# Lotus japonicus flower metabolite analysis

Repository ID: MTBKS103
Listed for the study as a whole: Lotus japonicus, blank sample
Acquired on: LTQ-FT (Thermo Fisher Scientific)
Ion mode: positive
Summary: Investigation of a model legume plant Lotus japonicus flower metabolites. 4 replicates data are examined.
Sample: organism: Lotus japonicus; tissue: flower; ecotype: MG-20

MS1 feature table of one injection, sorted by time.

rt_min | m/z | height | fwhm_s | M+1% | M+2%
33.83 | 670.233 | 3.2e3 | 6 | - | -
33.83 | 495.103 | 2.4e3 | 5 | - | -
33.84 | 495.113 | 1.1e4 | 8 | - | -
33.86 | 271.188 | 4.7e3 | 24 | - | -
33.86 | 372.259 | 3.0e3 | 12 | - | -
33.88 | 267.235 | 3.0e3 | 14 | - | -
33.88 | 256.175 | 2.4e3 | 16 | - | -
33.91 | 503.080 | 8.2e3 | 11 | - | -
33.91 | 671.181 | 5.9e3 | 7 | - | -
33.93 | 388.254 | 2.9e3 | 9 | - | -
33.94 | 482.091 | 2.3e3 | 7 | - | -
33.96 | 855.255 | 5.5e3 | 7 | - | -
33.96 | 300.202 | 3.1e3 | 6 | - | -
33.98 | 608.385 | 1.3e4 | 10 | - | -
33.99 | 468.244 | 4.6e3 | 8 | - | -
34.02 | 515.173 | 9.9e3 | 6 | - | -
34.02 | 271.187 | 5.5e3 | 6 | - | -
34.04 | 679.118 | 1.4e4 | 8 | - | -
34.04 | 493.191 | 1.2e4 | 5 | - | -
34.04 | 428.166 | 1.0e4 | 7 | - | -
34.06 | 1087.350 | 1.2e4 | 5 | - | -
34.06 | 1097.239 | 9.5e3 | 4 | - | -
34.06 | 695.090 | 6.2e3 | 4 | - | -
34.09 | 1273.277 | 1.3e4 | 15 | - | -
34.09 | 1210.305 | 1.0e4 | 5 | - | -
34.10 | 595.206 | 9.0e3 | 14 | - | -
34.10 | 1244.248 | 7.8e3 | 7 | - | -
34.12 | 595.129 | 9.2e3 | 14 | - | -
34.12 | 617.132 | 8.3e3 | 20 | - | -
34.12 | 595.099 | 7.9e3 | 14 | - | -
34.12 | 595.075 | 7.2e3 | 10 | - | -
34.12 | 595.020 | 6.3e3 | 12 | - | -
34.12 | 595.225 | 5.9e3 | 13 | - | -
34.12 | 594.955 | 5.6e3 | 7 | - | -
34.12 | 595.278 | 4.1e3 | 7 | - | -
34.13 | 911.689 | 5.0e3 | 11 | - | -
34.15 | 249.206 | 1.9e4 | 35 | - | -
34.15 | 1209.359 | 1.7e4 | 12 | - | -
34.15 | 640.223 | 1.5e4 | 11 | - | -
34.15 | 1212.250 | 8.7e3 | 14 | - | -
34.17 | 1193.338 | 8.3e3 | 7 | - | -
34.17 | 1190.369 | 7.9e3 | 11 | - | -
34.18 | 1209.803 | 1.4e4 | 9 | - | -
34.18 | 595.238 | 6.3e3 | 10 | - | -
34.18 | 595.085 | 5.8e3 | 11 | - | -
34.18 | 595.295 | 4.9e3 | 6 | - | -
34.20 | 595.199 | 1.3e4 | 11 | - | -
34.20 | 1243.244 | 1.1e4 | 15 | - | -
34.20 | 1235.384 | 6.9e3 | 8 | - | -
34.20 | 595.318 | 3.4e3 | 11 | - | -
34.21 | 1210.363 | 1.0e4 | 4 | - | -
34.21 | 595.106 | 6.6e3 | 13 | - | -
34.21 | 595.045 | 4.3e3 | 8 | - | -
34.23 | 597.145 | 9.9e3 | 10 | - | -
34.24 | 1274.280 | 1.0e4 | 7 | - | -
34.24 | 372.126 | 7.6e3 | 5 | - | -
34.26 | 966.284 | 1.4e4 | 8 | - | -
34.26 | 266.232 | 1.2e4 | 4 | - | -
34.26 | 367.171 | 1.0e4 | 10 | - | -
34.26 | 350.140 | 8.0e3 | 9 | - | -
34.26 | 271.187 | 6.2e3 | 20 | - | -
34.31 | 372.126 | 6.8e3 | 6 | - | -
34.31 | 929.201 | 6.5e3 | 13 | - | -
34.32 | 435.092 | 1.8e4 | 8 | - | -
34.32 | 1051.230 | 6.8e3 | 7 | - | -
34.32 | 314.122 | 6.3e3 | 4 | - | -
34.32 | 297.096 | 5.9e3 | 4 | - | -
34.34 | 542.207 | 7.9e3 | 4 | - | -
34.35 | 266.232 | 1.4e4 | 20 | - | -
34.35 | 913.236 | 9.8e3 | 7 | 40 | -
34.35 | 813.219 | 5.7e3 | 9 | - | -
34.39 | 297.096 | 1.3e4 | 8 | - | -
34.39 | 314.123 | 1.3e4 | 7 | - | -
34.39 | 610.213 | 8.4e3 | 7 | - | -
34.39 | 615.169 | 6.8e3 | 7 | - | -
34.39 | 388.254 | 2.4e3 | 7 | - | -
34.40 | 252.216 | 4.0e3 | 10 | - | -
34.42 | 631.133 | 8.1e3 | 8 | - | -
34.44 | 284.206 | 5.3e3 | 11 | - | -
34.44 | 224.185 | 3.0e3 | 13 | - | -
34.47 | 924.275 | 1.1e4 | 7 | - | -
34.47 | 945.197 | 9.7e3 | 7 | - | -
34.47 | 929.231 | 8.8e3 | 8 | - | -
34.47 | 492.243 | 8.7e3 | 8 | - | -
34.48 | 695.113 | 1.3e4 | 7 | - | -
34.50 | 1221.315 | 1.4e4 | 8 | - | -
34.50 | 287.055 | 7.5e3 | 8 | - | -
34.52 | 1235.327 | 6.9e3 | 6 | - | -
34.52 | 344.228 | 5.1e3 | 7 | - | -
34.53 | 927.210 | 9.1e3 | 7 | - | -
34.56 | 1219.334 | 1.5e4 | 7 | 69 | -
34.56 | 920.218 | 9.7e3 | 9 | - | -
34.56 | 611.213 | 4.8e3 | 20 | - | -
34.56 | 252.216 | 4.1e3 | 8 | - | -
34.58 | 449.108 | 2.0e4 | 16 | - | -
34.58 | 1211.248 | 8.0e3 | 9 | - | -
34.59 | 911.217 | 1.9e4 | 7 | 76 | -
34.59 | 1224.351 | 1.5e4 | 15 | - | -
34.59 | 1208.298 | 1.3e4 | 6 | 135 | -
34.59 | 1335.383 | 1.2e4 | 4 | - | -
